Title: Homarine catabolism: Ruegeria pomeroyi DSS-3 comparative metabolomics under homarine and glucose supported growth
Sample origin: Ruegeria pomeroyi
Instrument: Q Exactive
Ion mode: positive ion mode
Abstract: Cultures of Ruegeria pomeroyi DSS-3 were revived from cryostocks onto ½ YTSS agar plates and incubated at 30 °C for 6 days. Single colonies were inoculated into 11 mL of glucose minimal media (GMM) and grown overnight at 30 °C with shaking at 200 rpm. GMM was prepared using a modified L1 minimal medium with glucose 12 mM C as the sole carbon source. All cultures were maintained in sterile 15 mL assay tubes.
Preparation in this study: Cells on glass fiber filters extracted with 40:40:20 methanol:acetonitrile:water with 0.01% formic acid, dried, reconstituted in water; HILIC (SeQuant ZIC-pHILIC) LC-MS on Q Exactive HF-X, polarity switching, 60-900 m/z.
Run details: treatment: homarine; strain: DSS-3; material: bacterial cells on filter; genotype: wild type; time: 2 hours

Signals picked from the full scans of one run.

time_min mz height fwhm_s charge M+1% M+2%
1.93 283.1754 1.4e5 9 - - -
1.93 362.2539 7.8e4 10 - - -
1.93 167.0929 3.1e4 7 - - -
1.93 189.1388 2.5e4 9 - - -
1.94 273.0946 1.0e5 8 - - -
1.94 233.1021 9.7e4 8 - - -
1.94 343.2956 8.5e4 31 - - -
1.94 268.1392 5.4e4 9 - - -
1.94 179.1275 4.3e4 8 - - -
1.94 384.2361 3.5e4 15 - - -
1.94 195.0815 3.5e4 10 - - -
1.94 280.1655 2.9e4 11 - - -
1.94 125.0600 2.6e4 7 - - -
1.94 149.0962 2.4e4 15 - - -
1.94 148.1060 2.1e4 6 - - -
1.96 143.1068 1.3e5 8 - - -
1.96 167.1068 1.1e5 13 - - -
1.96 197.1225 8.3e4 9 - - -
1.96 326.2175 7.5e4 19 - - -
1.96 236.1130 7.4e4 9 - - -
1.96 168.1020 5.6e4 9 - - -
1.96 125.0964 5.0e4 9 - - -
1.96 129.1025 3.9e4 7 - - -
1.96 315.1051 2.6e4 10 - - -
1.96 85.0654 2.3e4 9 - - -
1.96 162.1278 2.1e4 15 - - -
1.97 273.1892 9.7e4 19 - - -
1.97 329.1210 6.1e4 8 - - -
1.97 209.1386 3.9e4 6 - - -
1.97 244.2274 2.7e4 23 - - -
1.97 193.1275 2.7e4 6 - - -
1.97 150.0269 2.4e4 9 - - -
1.97 275.1122 2.4e4 7 - - -
1.97 152.0959 2.1e4 7 - - -
1.97 275.1754 1.8e4 7 - - -
1.99 380.1553 1.5e5 9 1 16 -
1.99 192.1596 1.2e5 9 - - -
1.99 289.1282 8.6e4 8 1 25 -
1.99 248.2222 6.6e4 17 - - -
1.99 130.0654 4.9e4 12 - - -
1.99 573.2514 2.2e4 5 - - -
1.99 226.0123 1.9e4 5 - - -
1.99 101.0350 1.6e4 5 - - -
2.00 225.1100 5.9e4 12 - - -
2.00 128.1072 4.8e4 31 - - -
2.00 539.3693 3.8e4 18 - - -
2.00 98.0605 2.8e4 10 - - -
2.00 148.0758 2.7e4 16 - - -
2.00 105.0702 2.2e4 19 - - -
2.00 296.1414 1.8e4 8 - - -
2.02 256.1756 1.8e5 8 - - -
2.02 134.0635 1.2e5 7 - - -
2.02 229.1912 8.8e4 12 - - -
2.02 177.0695 4.0e4 7 - - -
2.02 148.0394 3.0e4 10 - - -
2.02 187.0868 2.9e4 7 - - -
2.02 345.1161 2.9e4 9 - - -
2.02 85.0515 2.4e4 20 - - -
2.02 343.1532 2.3e4 6 - - -
2.02 194.0810 2.3e4 7 - - -
2.02 307.1388 2.2e4 5 - - -
2.02 475.2975 2.0e4 16 - - -
2.02 152.0979 2.0e4 4 - - -
2.02 143.0816 1.8e4 8 - - -
2.02 85.0402 1.7e4 15 - - -
2.03 296.1705 1.9e5 16 1 13 -
2.03 116.1073 1.0e5 10 - - -
2.03 356.1917 6.9e4 9 - - -
2.03 150.0854 3.6e4 8 - - -
2.03 174.1490 3.4e4 23 - - -
2.03 344.1917 3.2e4 10 - - -
2.03 95.0497 3.1e4 25 - - -
2.05 191.0915 6.7e4 6 - - -
2.05 84.0814 4.3e4 20 - - -
2.05 226.1285 3.4e4 6 - - -
2.05 317.1214 2.7e4 7 - - -
2.05 202.1076 2.7e4 11 - - -
2.05 680.4803 2.5e4 18 - - -
2.05 817.4257 2.3e4 8 - - -
2.05 209.1022 2.1e4 5 - - -
2.07 135.1017 5.7e4 7 - - -
2.07 206.0272 3.9e4 10 - - -
2.07 170.1542 2.2e4 8 - - -
2.07 394.3528 1.7e4 9 - - -
2.08 198.1490 9.0e4 37 - - -
2.08 152.1282 7.5e4 7 - - -
2.08 216.1597 4.8e4 11 - - -
2.08 290.1598 4.5e4 11 - - -
2.08 182.1905 4.1e4 27 - - -
2.08 117.0913 3.4e4 6 - - -
2.08 117.1026 3.4e4 17 - - -
2.08 383.3997 2.2e4 12 - - -
2.08 159.0765 2.0e4 10 - - -
2.08 140.0108 1.9e4 8 - - -
2.08 226.8761 1.8e4 7 - - -
2.08 484.3486 1.6e4 6 - - -
2.08 119.0855 1.6e4 7 - - -
2.10 246.2065 1.9e5 14 - - -
2.10 312.2017 1.9e5 16 - - -
2.10 164.0839 8.0e4 9 - - -
2.10 156.1021 6.1e4 59 - - -
2.10 338.1450 3.4e4 10 - - -
2.10 162.0089 2.6e4 7 - - -
2.10 112.1125 2.3e4 17 - - -
2.10 240.1707 2.1e4 8 - - -
2.10 210.0583 2.1e4 7 - - -
2.10 223.0538 2.0e4 7 - - -
2.11 240.0867 1.5e5 9 - - -
2.11 91.0508 1.2e5 50 - - -
2.11 176.1283 7.4e4 6 - - -
2.11 229.1071 6.2e4 10 - - -
2.11 199.0402 5.8e4 6 - - -
2.11 269.0999 4.2e4 9 - - -
2.11 226.2167 3.7e4 28 - - -
2.11 238.1650 3.5e4 10 - - -
2.11 165.1123 3.3e4 6 - - -
2.11 182.1389 3.2e4 4 - - -
2.11 247.1179 3.1e4 15 - - -
2.11 166.0808 2.6e4 8 - - -
2.11 360.2228 2.3e4 7 - - -
2.11 396.1866 2.1e4 8 - - -
2.11 355.3688 2.0e4 8 - - -
2.11 193.0949 1.8e4 11 - - -
2.11 387.1262 1.8e4 7 - - -
2.11 463.2298 1.6e4 7 - - -
2.13 155.1180 1.2e5 7 - - -
2.13 174.1126 6.6e4 7 - - -
2.13 96.0813 5.6e4 9 - - -
2.13 240.1808 4.6e4 6 - - -
2.13 610.3268 3.0e4 8 - - -
2.13 264.1443 3.0e4 17 - - -
2.13 166.0500 2.5e4 57 - - -
2.13 226.8730 2.4e4 7 - - -
2.13 148.0613 1.6e4 5 - - -
2.14 209.1224 1.7e5 7 1 15 -
2.14 247.2100 3.5e4 14 - - -
2.14 246.1337 2.3e4 7 - - -
2.14 339.1779 2.2e4 5 - - -
2.14 557.3802 2.2e4 19 - - -
2.14 275.1755 1.9e4 6 - - -
2.14 111.0808 1.8e4 23 - - -
2.16 181.1274 6.6e4 10 - - -
2.16 283.1388 5.5e4 7 - - -
2.16 335.1337 3.9e4 6 - - -
2.16 184.0970 3.5e4 16 - - -
2.16 232.1545 2.7e4 16 - - -
2.16 164.1009 2.4e4 8 - - -
2.16 292.1754 2.0e4 5 - - -
2.17 300.1653 1.0e5 8 - - -
2.17 152.1071 5.0e4 12 - - -
2.17 313.2051 3.5e4 14 - - -
2.17 116.0532 3.2e4 7 - - -
2.17 262.1244 2.5e4 11 - - -
2.17 151.0867 2.4e4 15 - - -
2.19 267.1076 1.7e5 5 - - -
2.19 289.0893 1.3e5 5 - - -
2.19 312.1653 1.1e5 6 - - -
2.19 213.1173 7.5e4 7 - - -
2.19 136.1030 5.8e4 8 - - -
2.19 382.1711 5.3e4 9 - - -
2.19 133.0762 4.5e4 14 - - -
2.19 277.0950 3.6e4 9 - - -
2.19 209.0786 3.6e4 4 - - -
2.19 511.3386 3.4e4 21 - - -
2.19 137.0711 3.4e4 13 - - -
2.20 126.0552 1.3e5 7 - - -
2.20 284.1968 1.1e5 8 - - -
2.20 350.2074 1.0e5 7 - - -
2.20 124.0759 6.3e4 14 - - -
2.20 169.0861 5.5e4 7 - - -
2.20 227.1754 5.0e4 7 - - -
2.20 299.1629 4.8e4 12 - - -
2.20 181.0261 4.8e4 6 - - -
2.20 355.1630 4.2e4 7 - - -
2.20 228.0979 4.1e4 6 - - -
2.20 151.0755 4.0e4 6 - - -
2.20 187.0967 3.8e4 5 - - -
2.20 193.1338 3.5e4 34 - - -
2.20 165.1388 3.2e4 23 - - -
2.20 280.1656 2.7e4 8 - - -
2.20 354.1759 2.7e4 5 - - -
2.22 298.1497 1.6e5 5 - - -
2.22 208.1182 1.5e5 5 - - -
2.22 217.1073 1.2e5 5 - - -
2.22 155.1067 8.2e4 4 - - -
2.22 204.1232 8.0e4 7 - - -
2.22 203.1392 7.8e4 6 - - -
2.22 90.0556 7.6e4 6 - - -
2.22 166.0864 7.4e4 6 - - -
2.22 286.1496 7.1e4 7 - - -
2.22 229.0472 6.7e4 4 - - -
2.22 143.0816 6.5e4 7 - - -
2.22 281.1233 5.9e4 4 - - -
2.22 316.1972 5.6e4 6 - - -
2.22 342.2024 5.5e4 7 - - -
2.22 175.1079 5.5e4 5 - - -
2.22 646.2923 5.4e4 5 - - -
2.22 167.0817 4.3e4 4 - - -
2.22 315.1583 4.2e4 11 - - -
2.22 87.0447 4.1e4 4 - - -
2.22 250.1287 4.0e4 7 - - -
2.22 112.0761 4.0e4 7 - - -
2.22 229.1549 3.8e4 8 - - -
2.22 440.9942 3.8e4 3 - - -
2.22 233.1021 3.6e4 7 - - -
2.22 158.0813 3.6e4 25 - - -
2.22 245.1391 3.5e4 9 - - -
2.22 142.0864 3.3e4 28 - - -
2.22 187.1443 3.1e4 7 - - -
2.22 203.0916 3.1e4 6 - - -
2.22 276.1812 3.0e4 4 - - -
2.22 241.1051 2.7e4 5 - - -
2.22 141.0911 2.7e4 21 - - -
2.22 216.1232 2.5e4 22 - - -
2.22 218.1390 2.5e4 10 - - -
2.22 297.1918 2.0e4 6 - - -
2.22 258.2794 1.8e4 25 - - -
2.22 81.0706 1.6e4 11 - - -
2.24 872.3334 1.8e5 6 1 41 22
2.24 99.0446 1.4e5 5 - - -
2.24 142.1228 1.3e5 6 - - -
2.24 152.0708 9.1e4 5 - - -
2.24 342.1762 8.6e4 4 - - -
2.24 173.0814 8.5e4 6 - - -
2.24 279.1341 6.6e4 5 - - -
2.24 185.1175 6.2e4 5 - - -
2.24 229.0709 6.1e4 4 - - -
2.24 328.1628 6.0e4 6 - - -
2.24 268.1391 6.0e4 6 - - -
2.24 172.0969 5.9e4 13 - - -
2.24 445.1838 5.9e4 7 - - -
2.24 292.1390 5.7e4 4 - - -
2.24 186.1126 5.7e4 6 - - -
2.24 183.1131 4.5e4 6 - - -
2.24 88.0400 4.4e4 6 - - -
2.24 254.1599 4.3e4 3 - - -
2.24 219.1228 4.3e4 5 - - -
2.24 316.2848 4.1e4 7 - - -
2.24 231.1343 4.1e4 7 - - -
2.24 228.1231 4.1e4 6 - - -
2.24 200.1283 3.9e4 5 - - -
2.24 215.1392 3.7e4 6 - - -
2.24 155.0704 3.6e4 4 - - -
2.24 243.0866 3.2e4 6 - - -
2.24 198.1126 3.1e4 31 - - -
2.24 128.0709 3.1e4 22 - - -
2.24 231.1231 3.0e4 18 - - -
2.24 98.0970 3.0e4 11 - - -
2.24 287.2331 3.0e4 4 - - -
2.24 238.1286 2.9e4 5 - - -
2.24 211.1079 2.7e4 7 - - -
2.24 76.0764 2.7e4 72 - - -
2.24 117.0186 2.7e4 5 - - -
2.24 86.0971 2.7e4 21 - - -
2.24 334.2224 2.7e4 8 - - -
2.24 125.0964 2.6e4 9 - - -
2.24 183.1018 2.6e4 19 - - -
2.24 131.1181 2.5e4 6 - - -
2.24 225.1234 2.3e4 7 - - -
2.24 185.1286 2.3e4 40 - - -
2.24 230.1389 2.1e4 7 - - -
2.24 359.2431 2.0e4 4 - - -
2.24 227.1392 1.9e4 8 - - -
2.24 247.1657 1.9e4 6 - - -
2.24 140.0708 1.8e4 18 - - -
2.24 147.0555 1.8e4 6 - - -
2.25 314.1854 1.7e5 6 - - -
2.25 188.1283 1.1e5 6 - - -
2.25 192.0957 7.6e4 6 - - -
2.25 297.1809 7.4e4 5 - - -
2.25 315.1908 6.6e4 6 - - -
2.25 302.1364 5.3e4 4 - - -
2.25 124.1123 4.3e4 5 - - -
2.25 253.1284 4.1e4 3 - - -
2.25 189.1235 3.9e4 5 - - -
2.25 585.2863 2.9e4 6 - - -
2.25 210.1110 2.7e4 7 - - -
2.25 160.0970 2.5e4 27 - - -
2.25 330.2642 2.0e4 19 - - -
2.25 199.1807 2.0e4 73 - - -
2.25 245.1497 1.8e4 12 - - -
2.25 139.0755 1.7e4 13 - - -
2.27 450.2489 7.0e4 6 - - -
2.27 191.1108 7.0e4 21 - - -
2.27 82.0658 3.6e4 13 - - -
2.27 262.1438 3.3e4 27 - - -
2.27 147.0806 3.2e4 35 - - -
2.27 257.1498 2.0e4 27 - - -
2.27 148.0394 1.9e4 18 - - -
2.28 139.0180 6.9e4 36 - - -
2.28 315.3008 5.2e4 39 - - -
2.28 259.0746 4.8e4 6 - - -
2.28 154.0864 4.6e4 16 - - -
2.28 193.0949 3.6e4 33 - - -
2.28 674.5041 1.6e4 22 - - -
2.30 225.2074 1.2e5 90 - - -
2.30 329.2800 3.4e4 44 - - -
2.30 180.0445 3.1e4 9 - - -
2.30 97.9919 2.5e4 27 - - -
2.31 89.0352 3.7e4 37 - - -
2.31 133.0635 2.9e4 31 - - -
2.31 212.0329 2.0e4 36 - - -
2.31 67.0299 1.7e4 5 - - -
2.33 114.0665 1.9e5 4 - - -
2.33 156.0769 1.9e5 5 - - -
2.33 84.0563 1.9e5 4 - - -
2.33 99.0558 1.8e5 4 - - -
2.33 145.0972 1.7e5 4 - - -
2.33 85.0767 1.6e5 4 - - -
2.33 113.0713 1.6e5 4 - - -
2.33 89.0715 1.6e5 4 - - -
2.33 164.0932 1.5e5 5 - - -
2.33 152.0819 1.5e5 6 - - -
2.33 115.0870 1.4e5 6 - - -
2.33 103.0871 1.4e5 4 - - -
2.33 138.0663 1.3e5 4 - - -
2.33 75.0560 1.2e5 46 - - -
2.33 126.1028 1.2e5 4 - - -
2.33 142.0976 1.1e5 4 - - -
2.33 144.0769 1.1e5 6 - - -
2.33 127.0868 1.1e5 4 - - -
2.33 131.0816 1.1e5 6 - - -
2.33 125.0711 1.0e5 4 - - -
2.33 153.0772 1.0e5 4 - - -
2.33 100.0510 1.0e5 4 - - -
2.33 111.0921 1.0e5 4 - - -
2.33 87.0923 1.0e5 4 - - -
2.33 168.0768 8.5e4 6 - - -
2.33 175.0975 8.5e4 5 - - -
2.33 143.0816 8.2e4 4 - - -
2.33 142.0612 8.1e4 4 - - -
2.33 130.0613 7.8e4 4 - - -
2.33 195.0880 7.3e4 4 - - -
2.33 85.0403 6.9e4 4 - - -
2.33 100.0398 6.4e4 8 - - -
2.33 232.1192 6.4e4 9 - - -
2.33 202.1083 6.1e4 6 - - -
2.33 127.0617 6.1e4 5 - - -
2.33 103.0507 5.8e4 4 - - -
2.33 205.1077 5.4e4 7 - - -
2.33 129.1024 5.3e4 5 - - -
2.33 96.0562 5.2e4 7 - - -
2.33 141.0660 5.2e4 4 - - -
2.33 159.0765 5.0e4 5 - - -
2.33 127.0504 4.8e4 6 - - -
2.33 234.1344 4.8e4 6 - - -
2.33 115.0505 4.8e4 9 - - -
2.33 157.0974 4.7e4 9 - - -
2.33 172.1088 4.6e4 7 - - -
2.33 114.0553 4.5e4 5 - - -
2.33 155.0817 4.3e4 4 - - -
2.33 100.0874 4.2e4 4 - - -
2.33 198.1236 3.8e4 8 - - -
2.33 117.1025 3.0e4 10 - - -
2.33 246.1341 3.0e4 7 - - -
2.33 176.1395 2.3e4 44 - - -
2.33 243.1831 2.2e4 11 - - -
2.33 270.1480 1.9e4 22 - - -
2.33 170.1289 1.8e4 43 - - -
2.34 155.0340 2.3e4 7 - - -
2.34 151.1231 1.6e4 8 - - -
2.36 88.0763 1.9e5 12 - - -
2.36 128.9537 1.3e5 46 - - -
2.36 127.0739 5.8e4 5 - - -
2.36 256.0593 1.6e4 21 - - -
2.38 144.9276 4.0e4 48 - - -
2.38 298.0970 3.9e4 23 - - -
2.38 89.1079 2.6e4 29 - - -
2.38 279.0451 1.7e4 8 - - -
2.39 62.0608 1.8e5 85 - - -
2.39 445.1651 2.4e4 32 - - -
2.39 438.3789 1.8e4 4 - - -
2.39 244.1181 1.6e4 20 - - -
2.41 127.0729 7.5e4 92 - - -
2.41 87.0640 1.9e4 13 - - -
2.41 257.0632 1.6e4 14 - - -
2.42 100.1126 1.6e5 231 - - -
2.42 147.9838 1.9e4 34 - - -
2.42 125.0381 1.7e4 24 - - -
2.42 202.2167 1.6e4 74 - - -
2.44 78.9564 2.3e4 45 - - -
2.44 140.9592 2.1e4 33 - - -
2.45 139.0504 3.9e4 42 - - -
2.45 218.9365 2.0e4 30 - - -
2.45 235.9131 1.7e4 18 - - -
2.45 212.1647 1.7e4 11 - - -
2.47 133.0636 1.9e4 11 - - -
2.48 91.0508 1.1e5 127 - - -
2.48 226.8658 1.6e4 18 - - -
2.50 120.0810 1.7e4 21 - - -
2.50 352.2595 1.7e4 155 - - -
2.52 96.0449 1.1e5 16 - - -
2.52 230.2479 6.4e4 108 - - -
2.53 209.1022 4.2e4 11 - - -
2.55 62.9825 6.7e4 44 - - -
2.55 226.1287 1.7e4 12 - - -
2.55 105.0697 1.7e4 40 - - -
2.56 225.0693 2.9e4 19 - - -
2.56 72.0451 2.3e4 35 - - -
2.59 276.1080 4.0e4 18 - - -
